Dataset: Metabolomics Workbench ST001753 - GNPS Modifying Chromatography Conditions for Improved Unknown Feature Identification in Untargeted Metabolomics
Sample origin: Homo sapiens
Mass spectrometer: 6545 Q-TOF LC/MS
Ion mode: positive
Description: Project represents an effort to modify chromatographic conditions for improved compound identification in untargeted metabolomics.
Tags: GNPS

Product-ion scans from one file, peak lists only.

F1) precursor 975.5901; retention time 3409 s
#,mz,I
1,313.7310,4
2,510.2776,47
3,511.2749,6
4,559.2085,4
5,640.2122,4
6,654.0380,4
7,955.5718,7
8,971.7130,4
9,973.2697,6
10,975.5858,100

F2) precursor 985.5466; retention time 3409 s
#,mz,I
1,304.0937,5
2,425.1993,5
3,502.2177,3
4,519.2226,5
5,520.2330,49
6,521.2365,11
7,661.3830,5
8,827.7839,3
9,869.9503,6
10,985.5407,100

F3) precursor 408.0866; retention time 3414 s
#,mz,I
1,111.0903,9
2,114.0373,7
3,138.0794,7
4,139.0869,26
5,178.0302,4
6,185.0729,100
7,186.0753,5
8,354.2776,8
9,362.0995,12
10,408.0847,69

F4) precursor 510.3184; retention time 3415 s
#,mz,I
1,86.0951,4
2,104.1065,64
3,184.0719,88
4,299.1612,3
5,335.2498,5
6,440.2858,4
7,469.0771,3
8,492.3035,11
9,493.1923,3
10,510.3121,100

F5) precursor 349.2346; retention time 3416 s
#,mz,I
1,67.0537,78
2,81.0706,100
3,101.0604,92
4,117.0701,76
5,119.0856,83
6,149.1301,80
7,192.0475,91
8,197.1325,78
9,255.1713,76
10,305.2060,82

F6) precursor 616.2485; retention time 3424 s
#,mz,I
1,60.0813,3
2,283.1039,6
3,297.1226,3
4,299.1360,34
5,300.1368,4
6,301.1188,3
7,412.1568,6
8,497.2167,4
9,598.2459,4
10,616.2445,100

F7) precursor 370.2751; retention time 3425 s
#,mz,I
1,60.0814,15
2,81.0705,4
3,85.0284,100
4,85.0641,4
5,109.1018,4
6,191.1788,3
7,209.1904,4
8,311.2203,9
9,335.2355,13
10,353.2461,6

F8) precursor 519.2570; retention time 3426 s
#,mz,I
1,76.0395,5
2,217.0290,5
3,270.1272,3
4,325.2115,20
5,326.2172,3
6,343.2229,100
7,344.2258,8
8,344.2738,4
9,461.2259,3
10,519.2552,13

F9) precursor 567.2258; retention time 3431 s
#,mz,I
1,353.1469,39
2,355.1685,40
3,373.1809,71
4,427.1917,36
5,433.2022,39
6,451.2160,63
7,531.2017,90
8,535.2778,47
9,549.2098,38
10,567.2186,100

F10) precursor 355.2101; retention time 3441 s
#,mz,I
1,71.0487,16
2,75.0275,18
3,91.0543,17
4,95.0847,22
5,123.0414,19
6,132.0776,18
7,133.0986,16
8,185.1329,21
9,253.7891,13
10,355.2105,100

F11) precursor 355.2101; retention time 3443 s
#,mz,I
1,55.0559,11
2,71.0862,12
3,121.0627,14
4,147.1154,13
5,149.1318,13
6,151.1122,10
7,161.1260,11
8,243.1716,15
9,277.1372,9
10,355.2091,100

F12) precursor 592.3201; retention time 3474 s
#,mz,I
1,181.0143,4
2,184.0714,6
3,199.0188,100
4,200.0235,28
5,217.0275,5
6,415.2807,4
7,416.2799,18
8,417.2865,9
9,551.1771,5
10,592.3190,28

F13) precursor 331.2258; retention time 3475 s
#,mz,I
1,55.0178,70
2,67.0549,100
3,91.0534,48
4,119.0851,76
5,149.1351,64
6,187.1100,67
7,201.1250,48
8,281.1862,82
9,299.1978,78
10,331.2233,95

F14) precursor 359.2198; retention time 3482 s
#,mz,I
1,55.0541,19
2,81.0695,28
3,93.0694,29
4,95.0848,23
5,107.0478,26
6,120.9644,30
7,121.1011,24
8,145.1006,35
9,149.0938,23
10,359.2177,100

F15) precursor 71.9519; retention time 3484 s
#,mz,I
1,42.0354,62
2,43.0172,8
3,44.0504,93
4,55.0537,26
5,55.9338,9
6,55.9564,13
7,56.0508,4
8,56.2410,2
9,57.0584,8
10,71.9525,100

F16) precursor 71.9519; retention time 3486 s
#,mz,I
1,42.0346,8
2,43.0190,11
3,43.0553,15
4,44.0498,43
5,44.2440,4
6,55.0548,8
7,55.9343,8
8,57.0576,16
9,70.0657,4
10,71.9513,100

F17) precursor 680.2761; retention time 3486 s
#,mz,I
1,468.2167,46
2,469.2212,7
3,486.2284,39
4,504.2382,100
5,505.2404,10
6,546.2493,7
7,644.2448,17
8,662.2604,31
9,663.2627,11
10,680.2720,56

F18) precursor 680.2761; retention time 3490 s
#,mz,I
1,468.2164,49
2,486.2264,38
3,487.2288,9
4,504.2385,100
5,505.2394,12
6,505.2649,9
7,528.2368,7
8,644.2482,15
9,662.2593,29
10,680.2719,47

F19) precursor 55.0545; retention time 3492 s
#,mz,I
1,40.0321,77
2,53.0385,100

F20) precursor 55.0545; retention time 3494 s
#,mz,I
1,53.0385,100

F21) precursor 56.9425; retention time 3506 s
#,mz,I
1,41.0393,21
2,56.9426,100

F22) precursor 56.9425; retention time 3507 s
#,mz,I
1,41.0388,44
2,56.9414,100

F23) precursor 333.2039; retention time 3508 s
#,mz,I
1,55.0542,15
2,69.0701,18
3,97.0641,13
4,152.0723,13
5,155.0845,13
6,165.8726,14
7,193.0800,15
8,289.1460,17
9,315.1885,14
10,333.2026,100

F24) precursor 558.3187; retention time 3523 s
#,mz,I
1,104.1070,100
2,159.0879,4
3,184.0731,54
4,375.2466,5
5,499.2393,52
6,500.2443,5
7,522.3000,11
8,540.3047,41
9,541.3132,7
10,558.3144,27

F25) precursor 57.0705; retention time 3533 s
#,mz,I
1,40.0309,26
2,41.0397,100

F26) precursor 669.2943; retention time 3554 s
#,mz,I
1,184.0736,11
2,439.2283,11
3,457.2368,14
4,475.2479,19
5,493.2597,36
6,535.2597,25
7,633.2650,17
8,651.2807,100
9,652.2805,31
10,669.2940,61

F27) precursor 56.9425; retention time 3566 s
#,mz,I
1,42.0326,4
2,56.9425,100

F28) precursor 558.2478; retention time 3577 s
#,mz,I
1,104.1067,4
2,142.9379,100
3,184.0717,5
4,375.2480,4
5,438.2967,51
6,439.2981,7
7,460.2765,10
8,499.2401,9
9,540.3103,3
10,558.2451,12

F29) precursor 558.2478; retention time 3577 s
#,mz,I
1,104.1083,3
2,142.9379,100
3,184.0725,7
4,375.2450,4
5,438.2958,59
6,439.2982,8
7,460.2773,8
8,499.2419,16
9,540.3044,2
10,558.2453,11

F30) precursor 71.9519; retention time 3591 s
#,mz,I
1,42.0353,7
2,44.0501,54
3,44.2911,2
4,55.0549,30
5,55.9338,5
6,55.9577,17
7,56.0510,29
8,57.0578,32
9,57.1945,1
10,71.9520,100
